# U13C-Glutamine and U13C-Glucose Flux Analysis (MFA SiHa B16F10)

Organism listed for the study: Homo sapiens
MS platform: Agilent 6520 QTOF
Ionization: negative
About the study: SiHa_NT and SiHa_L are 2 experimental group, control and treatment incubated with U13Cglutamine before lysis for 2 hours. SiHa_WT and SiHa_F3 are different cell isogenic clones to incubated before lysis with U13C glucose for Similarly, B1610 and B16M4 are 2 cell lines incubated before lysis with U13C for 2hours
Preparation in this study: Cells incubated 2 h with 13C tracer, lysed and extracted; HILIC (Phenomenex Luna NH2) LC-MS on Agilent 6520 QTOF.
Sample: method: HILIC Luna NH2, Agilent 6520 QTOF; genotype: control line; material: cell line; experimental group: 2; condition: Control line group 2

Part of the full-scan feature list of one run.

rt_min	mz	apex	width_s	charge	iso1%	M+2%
4.29	766.531	2.2e3	37	-	-	-
4.29	566.215	1.5e3	10	-	-	-
4.29	623.410	1.2e3	19	-	-	-
4.29	413.169	1.2e3	11	-	-	-
4.29	847.553	1.2e3	17	-	-	-
4.30	430.220	3.7e3	20	-	-	-
4.30	897.571	1.7e3	18	-	-	-
4.30	343.166	1.6e3	8	-	-	-
4.32	122.045	2.0e3	56	-	-	-
4.32	385.075	1.8e3	12	-	-	-
4.32	896.589	1.7e3	64	-	-	-
4.32	213.085	1.6e3	24	-	-	-
4.32	157.123	1.5e3	8	-	-	-
4.32	875.563	1.2e3	25	-	-	-
4.32	850.559	1.2e3	8	-	-	-
4.32	87.024	1.2e3	42	-	-	-
4.34	482.292	3.3e3	24	-	-	-
4.34	270.150	1.4e3	23	-	-	-
4.34	364.975	1.4e3	7	-	-	-
4.35	199.170	3.5e3	29	-	-	-
4.35	629.436	2.5e3	23	-	-	-
4.35	146.082	2.5e3	53	-	-	-
4.35	151.043	1.7e3	10	-	-	-
4.35	332.164	1.6e3	44	-	-	-
4.35	424.203	1.2e3	27	-	-	-
4.37	788.526	3.1e3	40	1	61	-
4.37	810.516	3.0e3	22	-	-	-
4.37	843.547	2.9e3	25	-	-	-
4.37	807.505	2.4e3	22	1	66	40
4.37	240.082	1.2e3	7	-	-	-
4.39	791.543	1.8e3	34	-	-	-
4.39	898.581	1.5e3	24	1	78	-
4.39	249.061	1.5e3	18	-	-	-
4.40	298.147	3.4e3	46	-	-	-
4.40	297.243	1.3e3	8	-	-	-
4.40	793.555	1.2e3	15	-	-	-
4.42	892.576	2.7e3	70	-	-	-
4.42	291.047	1.6e3	22	-	-	-
4.42	873.560	1.6e3	32	-	-	-
4.42	226.020	1.3e3	24	-	-	-
4.44	894.582	2.1e3	54	-	-	-
4.44	897.583	1.5e3	7	-	-	-
4.44	357.157	1.3e3	16	-	-	-
4.44	824.552	1.2e3	30	-	-	-
4.49	244.137	3.4e3	26	-	-	-
4.49	893.580	2.8e3	55	-	-	-
4.49	249.054	1.3e3	14	-	-	-
4.49	334.146	1.2e3	12	-	-	-
4.50	365.120	2.4e3	34	-	-	-
4.52	865.568	3.5e3	122	-	-	-
4.52	229.090	2.8e3	7	-	-	-
4.52	600.234	1.6e3	57	-	-	-
4.52	483.237	1.6e3	8	-	-	-
4.52	897.597	1.4e3	11	-	-	-
4.54	300.148	1.3e3	20	-	-	-
4.55	271.226	2.4e3	34	-	-	-
4.57	294.177	1.2e3	22	-	-	-
4.59	168.066	2.2e3	47	-	-	-
4.59	782.572	1.6e3	36	-	-	-
4.62	407.153	1.7e3	41	-	-	-
4.62	200.081	1.7e3	32	-	-	-
4.64	286.107	1.5e3	15	-	-	-
4.65	229.092	2.7e3	58	-	-	-
4.65	213.084	2.6e3	30	-	-	-
4.65	780.563	1.6e3	52	-	-	-
4.65	120.039	1.5e3	77	-	-	-
4.65	1041.040	1.2e3	100	-	-	-
4.67	781.568	2.9e3	40	-	-	-
4.67	374.147	2.0e3	6	-	-	-
4.69	847.594	1.6e3	12	-	-	-
4.69	270.151	1.5e3	9	-	-	-
4.69	469.226	1.5e3	42	-	-	-
4.69	254.126	1.3e3	24	-	-	-
4.72	343.159	1.3e3	22	-	-	-
4.74	466.175	1.6e3	34	-	-	-
4.74	846.570	1.4e3	61	-	-	-
4.74	291.102	1.4e3	14	-	-	-
4.74	254.123	1.4e3	6	-	-	-
4.74	286.103	1.3e3	6	-	-	-
4.74	479.176	1.3e3	41	-	-	-
4.75	599.231	3.3e3	55	-	-	-
4.75	376.181	3.1e3	9	-	-	-
4.75	812.529	1.4e3	54	-	-	-
4.77	198.074	3.6e3	35	-	-	-
4.79	387.178	2.8e3	8	-	-	-
4.79	843.570	2.4e3	40	1	85	-
4.79	897.612	1.6e3	31	-	-	-
4.80	212.076	1.9e3	16	-	-	-
4.80	594.510	1.7e3	20	-	-	-
4.80	256.133	1.6e3	27	-	-	-
4.80	900.625	1.2e3	15	1	62	-
4.80	369.121	1.2e3	24	-	-	-
4.82	705.991	1.9e3	444	-	-	-
4.82	389.307	1.9e3	39	-	-	-
4.82	850.595	1.8e3	30	-	-	-
4.82	794.566	1.3e3	41	1	81	49
4.82	331.125	1.3e3	25	-	-	-
4.84	272.102	1.9e3	20	-	-	-
4.84	898.618	1.6e3	27	-	-	-
4.84	845.572	1.6e3	40	-	-	-
4.84	273.102	1.5e3	30	-	-	-
4.84	876.626	1.5e3	30	-	-	-
4.84	190.051	1.5e3	25	-	-	-
4.84	880.022	1.2e3	445	-	-	-
4.85	407.155	2.2e3	28	-	-	-
4.85	848.593	1.4e3	24	-	-	-
4.89	790.554	3.2e3	49	1	65	-
4.89	235.180	1.2e3	30	-	-	-
4.90	842.567	2.2e3	63	-	-	-
4.90	286.102	1.4e3	16	-	-	-
4.90	899.599	1.2e3	45	1	86	-
4.92	840.559	3.6e3	46	-	-	-
4.92	895.593	2.1e3	71	-	-	-
4.92	220.055	1.8e3	11	-	-	-
4.92	275.105	1.4e3	26	-	-	-
4.94	738.507	3.2e3	41	1	53	-
4.94	304.145	2.2e3	9	-	-	-
4.94	93.035	1.8e3	55	-	-	-
4.94	873.598	1.7e3	31	1	68	-
4.94	248.081	1.6e3	23	-	-	-
4.94	982.993	1.6e3	4	-	-	-
4.94	821.569	1.5e3	39	1	65	-
4.94	360.018	1.2e3	18	-	-	-
4.95	793.563	2.5e3	44	-	-	-
4.95	817.574	1.5e3	42	-	-	-
4.95	894.592	1.3e3	17	-	-	-
4.95	458.187	1.2e3	29	-	-	-
4.99	261.083	2.0e3	19	-	-	-
4.99	869.589	1.8e3	33	1	65	80
4.99	177.041	1.7e3	47	-	-	-
4.99	291.100	1.4e3	6	-	-	-
4.99	820.580	1.4e3	43	-	-	-
5.00	346.143	2.8e3	23	-	-	-
5.00	767.535	1.8e3	47	-	-	-
5.00	220.052	1.5e3	11	-	-	-
5.00	506.188	1.5e3	32	-	-	-
5.00	260.060	1.4e3	14	-	-	-
5.00	852.577	1.4e3	24	1	72	-
5.02	243.069	2.0e3	11	-	-	-
5.02	849.562	2.0e3	37	-	-	-
5.02	331.266	1.3e3	48	-	-	-
5.02	924.643	1.3e3	27	1	73	-
5.02	921.634	1.2e3	30	1	72	-
5.04	517.225	2.7e3	28	-	-	-
5.04	245.091	2.4e3	23	-	-	-
5.04	792.550	1.5e3	50	-	-	-
5.04	818.567	1.3e3	29	-	-	-
5.04	847.592	1.2e3	19	-	-	-
5.05	816.573	2.8e3	41	-	-	-
5.05	103.055	2.0e3	36	-	-	-
5.05	212.076	1.3e3	8	-	-	-
5.05	479.170	1.2e3	26	-	-	-
5.07	513.155	3.3e3	24	-	-	-
5.09	246.076	2.2e3	47	-	-	-
5.09	535.217	2.1e3	48	-	-	-
5.09	291.102	1.6e3	28	-	-	-
5.09	339.040	1.5e3	24	-	-	-
5.09	375.146	1.4e3	9	-	-	-
5.10	388.163	2.7e3	33	-	-	-
5.10	819.581	2.6e3	36	-	-	-
5.12	852.568	1.4e3	20	-	-	-
5.12	146.065	1.4e3	21	-	-	-
5.14	377.145	2.3e3	21	-	-	-
5.14	341.130	2.1e3	13	-	-	-
5.14	242.013	1.8e3	22	-	-	-
5.17	406.140	2.9e3	15	-	-	-
5.17	290.101	2.3e3	26	-	-	-
5.17	492.192	1.8e3	21	-	-	-
5.17	389.306	1.6e3	47	-	-	-
5.17	500.288	1.5e3	30	-	-	-
5.17	547.212	1.2e3	11	-	-	-
5.19	495.194	2.4e3	22	-	-	-
5.19	375.141	1.4e3	7	-	-	-
5.19	545.181	1.4e3	20	-	-	-
5.19	260.062	1.4e3	17	-	-	-
5.20	867.581	2.7e3	99	-	-	-
5.20	217.031	2.2e3	43	-	-	-
5.22	714.507	2.1e3	41	-	-	-
5.22	416.157	1.7e3	17	-	-	-
5.22	556.233	1.3e3	31	-	-	-
5.24	290.106	2.1e3	8	-	-	-
5.24	346.137	1.8e3	17	-	-	-
5.24	687.250	1.5e3	21	-	-	-
5.24	368.136	1.4e3	9	-	-	-
5.24	172.105	1.2e3	25	-	-	-
5.25	499.291	3.3e3	26	-	-	-
5.25	391.148	2.7e3	11	-	-	-
5.25	643.212	2.0e3	20	1	36	-
5.25	163.039	1.6e3	22	-	-	-
5.25	501.218	1.3e3	8	-	-	-
5.27	415.154	3.6e3	32	-	-	-
5.27	377.049	2.9e3	29	1	32	-
5.27	341.126	2.0e3	34	-	-	-
5.27	868.587	1.8e3	107	-	-	-
5.27	430.161	1.4e3	21	-	-	-
5.27	212.077	1.2e3	34	-	-	-
5.29	342.147	2.9e3	14	-	-	-
5.29	356.136	2.9e3	29	-	-	-
5.29	366.115	2.5e3	46	-	-	-
5.29	618.232	2.4e3	16	-	-	-
